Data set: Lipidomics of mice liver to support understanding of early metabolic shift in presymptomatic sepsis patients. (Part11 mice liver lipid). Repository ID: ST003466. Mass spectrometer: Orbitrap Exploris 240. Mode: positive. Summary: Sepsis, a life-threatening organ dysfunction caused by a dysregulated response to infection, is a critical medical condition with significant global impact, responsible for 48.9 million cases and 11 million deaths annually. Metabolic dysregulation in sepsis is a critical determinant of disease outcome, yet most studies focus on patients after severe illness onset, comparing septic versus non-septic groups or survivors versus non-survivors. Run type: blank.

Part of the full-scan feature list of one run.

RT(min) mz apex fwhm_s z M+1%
20.41 762.820 6.5e4 9 - -
20.41 427.846 5.5e4 17 - -
20.42 767.564 8.6e4 20 - -
20.42 702.505 7.5e4 5 - -
20.42 534.283 5.8e4 14 - -
20.42 320.960 5.0e4 7 - -
20.42 469.295 4.7e4 5 - -
20.43 875.318 6.3e4 9 - -
20.43 565.855 6.0e4 11 - -
20.43 743.045 5.7e4 7 - -
20.43 603.453 5.0e4 14 - -
20.43 389.973 5.0e4 4 - -
20.45 663.166 1.0e5 38 - -
20.45 232.897 1.0e5 116 - -
20.45 719.533 9.2e4 9 - -
20.45 709.824 6.0e4 41 - -
20.45 309.204 6.0e4 4 - -
20.45 799.588 5.9e4 7 - -
20.45 865.528 5.4e4 12 - -
20.45 297.204 5.1e4 22 - -
20.45 1011.416 4.7e4 5 - -
20.46 762.561 7.7e4 8 2 74
20.46 513.322 7.7e4 26 - -
20.46 760.056 7.1e4 5 - -
20.46 614.819 7.1e4 55 - -
20.46 996.604 6.8e4 99 - -
20.46 797.584 6.4e4 3 3 143
20.46 413.266 6.2e4 97 - -
20.46 364.342 6.1e4 7 - -
20.46 541.450 5.1e4 31 - -
20.46 480.841 5.0e4 22 - -
20.47 837.620 8.9e4 9 - -
20.47 864.634 6.4e4 7 - -
20.47 385.179 6.0e4 11 - -
20.47 719.854 6.0e4 11 - -
20.47 259.916 5.1e4 29 - -
20.48 836.958 1.2e5 13 - -
20.48 301.142 1.0e5 51 - -
20.48 965.714 8.4e4 33 - -
20.48 450.415 8.2e4 193 - -
20.48 300.202 4.6e4 6 - -
20.49 643.485 1.3e5 22 - -
20.49 895.334 7.1e4 23 - -
20.49 558.857 5.5e4 13 - -
20.49 485.388 5.5e4 3 - -
20.49 497.424 4.8e4 6 - -
20.50 609.381 6.8e4 13 - -
20.50 732.446 5.7e4 13 - -
20.50 500.379 5.7e4 6 - -
20.50 492.405 5.3e4 25 - -
20.51 869.147 1.2e5 28 2 64
20.51 751.557 1.0e5 36 - -
20.51 1072.294 8.6e4 199 - -
20.51 820.603 8.1e4 13 - -
20.52 832.607 8.0e4 22 - -
20.52 285.154 5.5e4 41 - -
20.52 876.530 5.4e4 8 - -
20.52 529.414 5.0e4 6 - -
20.52 673.414 5.0e4 26 - -
20.52 830.607 5.0e4 6 - -
20.52 746.046 4.9e4 5 - -
20.52 1063.785 4.7e4 7 - -
20.53 731.036 7.7e4 10 - -
20.53 956.707 7.5e4 6 - -
20.53 743.545 6.3e4 7 - -
20.53 251.047 5.8e4 7 - -
20.53 304.895 5.4e4 15 - -
20.53 665.461 5.0e4 7 - -
20.53 584.358 5.0e4 5 - -
20.54 477.301 8.1e4 29 - -
20.54 775.564 7.2e4 35 - -
20.54 953.042 6.1e4 7 - -
20.54 436.399 5.3e4 7 - -
20.54 981.597 5.3e4 5 - -
20.54 672.526 4.8e4 14 - -
20.54 628.857 4.7e4 5 - -
20.55 757.557 7.4e4 11 - -
20.55 784.577 7.4e4 4 - -
20.55 937.571 7.1e4 201 - -
20.55 848.628 7.1e4 15 - -
20.55 1048.801 6.0e4 8 - -
20.55 795.583 5.1e4 14 - -
20.57 803.590 1.1e5 13 - -
20.57 985.729 9.8e4 72 - -
20.57 798.927 8.8e4 26 - -
20.57 284.910 7.4e4 191 - -
20.57 425.364 6.4e4 98 - -
20.57 1159.356 5.8e4 14 - -
20.57 298.347 5.1e4 7 - -
20.57 744.548 5.0e4 4 - -
20.58 720.874 1.4e5 23 - -
20.58 666.002 1.1e5 146 - -
20.58 735.539 8.3e4 7 - -
20.58 1040.632 7.9e4 184 - -
20.58 933.693 7.5e4 36 - -
20.58 516.374 7.3e4 39 - -
20.58 607.960 6.6e4 7 - -
20.58 818.276 6.5e4 29 - -
20.58 389.973 5.1e4 4 - -
20.58 825.604 5.0e4 5 - -
20.59 437.875 1.2e5 102 - -
20.59 585.443 8.7e4 94 - -
20.59 876.635 7.7e4 7 - -
20.59 763.562 7.7e4 13 - -
20.59 267.132 5.6e4 54 - -
20.60 658.511 1.3e5 376 - -
20.60 505.863 9.4e4 113 - -
20.60 799.587 9.0e4 10 - -
20.60 776.573 8.6e4 47 - -
20.60 514.875 6.3e4 20 - -
20.60 586.416 5.3e4 6 - -
20.60 476.905 5.2e4 18 - -
20.61 682.513 9.7e4 29 - -
20.61 833.606 6.0e4 9 - -
20.61 763.071 5.9e4 6 - -
20.61 327.008 5.8e4 6 - -
20.61 972.722 5.7e4 6 - -
20.61 785.577 5.2e4 5 - -
20.61 876.531 4.8e4 9 - -
20.61 458.332 4.7e4 6 - -
20.62 991.735 8.0e4 8 - -
20.62 752.883 7.6e4 6 - -
20.62 840.624 6.9e4 21 - -
20.62 894.663 5.5e4 13 - -
20.62 736.206 5.2e4 7 - -
20.62 475.414 4.6e4 9 - -
20.63 836.623 9.8e4 45 - -
20.63 755.554 7.7e4 7 - -
20.63 972.389 7.6e4 21 - -
20.63 497.424 6.8e4 26 - -
20.63 354.895 6.3e4 74 - -
20.63 585.109 5.8e4 12 - -
20.63 549.918 5.6e4 15 - -
20.63 1129.834 5.4e4 5 - -
20.63 793.579 5.2e4 6 - -
20.64 701.860 1.1e5 41 - -
20.64 749.548 8.0e4 14 - -
20.64 659.480 6.7e4 10 - -
20.64 786.575 6.6e4 13 - -
20.64 824.601 6.2e4 5 - -
20.64 551.345 5.5e4 9 - -
20.64 442.337 5.1e4 9 - -
20.64 379.305 4.9e4 6 - -
20.65 927.688 8.7e4 62 - -
20.65 789.077 7.3e4 5 - -
20.65 762.820 6.9e4 13 - -
20.65 439.382 6.1e4 37 - -
20.65 701.599 5.9e4 56 - -
20.65 746.559 5.8e4 3 - -
20.65 696.846 5.5e4 4 - -
20.65 369.888 4.6e4 25 - -
20.66 847.618 8.6e4 30 - -
20.66 675.508 8.2e4 5 - -
20.66 557.445 6.6e4 109 - -
20.66 685.204 6.3e4 5 - -
20.66 565.761 6.1e4 7 - -
20.66 1071.791 6.0e4 18 - -
20.66 758.056 5.2e4 5 - -
20.66 482.856 4.6e4 11 - -
20.67 259.916 5.7e4 10 - -
20.67 875.319 5.6e4 10 - -
20.67 741.543 5.3e4 3 - -
20.67 342.869 4.6e4 5 - -
20.69 817.276 9.8e4 37 - -
20.69 796.582 7.8e4 26 - -
20.69 1021.701 5.2e4 13 - -
20.69 320.960 5.0e4 8 - -
20.69 573.441 4.7e4 5 - -
20.70 782.581 1.2e5 16 - -
20.70 818.594 1.1e5 25 - -
20.70 777.576 9.1e4 29 - -
20.70 1043.771 7.3e4 8 - -
20.70 560.871 7.0e4 16 - -
20.70 760.057 6.5e4 11 - -
20.70 656.494 6.3e4 38 - -
20.70 521.830 6.2e4 12 - -
20.70 717.522 6.1e4 5 - -
20.70 953.376 6.0e4 6 - -
20.70 705.521 6.0e4 6 - -
20.70 554.176 5.2e4 49 - -
20.71 279.159 7.0e4 240 - -
20.71 565.855 6.7e4 24 - -
20.71 659.514 4.8e4 8 - -
20.71 485.388 4.5e4 12 - -
20.72 760.226 1.0e5 53 - -
20.72 801.586 9.1e4 25 - -
20.72 695.521 8.1e4 26 - -
20.72 991.734 8.0e4 16 - -
20.72 740.884 7.4e4 9 - -
20.72 735.537 6.7e4 6 - -
20.72 1024.621 6.1e4 37 - -
20.72 934.028 5.4e4 19 - -
20.72 682.806 5.2e4 9 - -
20.73 584.473 1.3e5 257 - -
20.73 743.547 8.5e4 3 - -
20.73 759.673 6.6e4 11 - -
20.73 1014.752 6.5e4 7 - -
20.73 469.296 6.2e4 12 - -
20.73 820.602 6.1e4 6 - -
20.73 796.084 5.9e4 13 - -
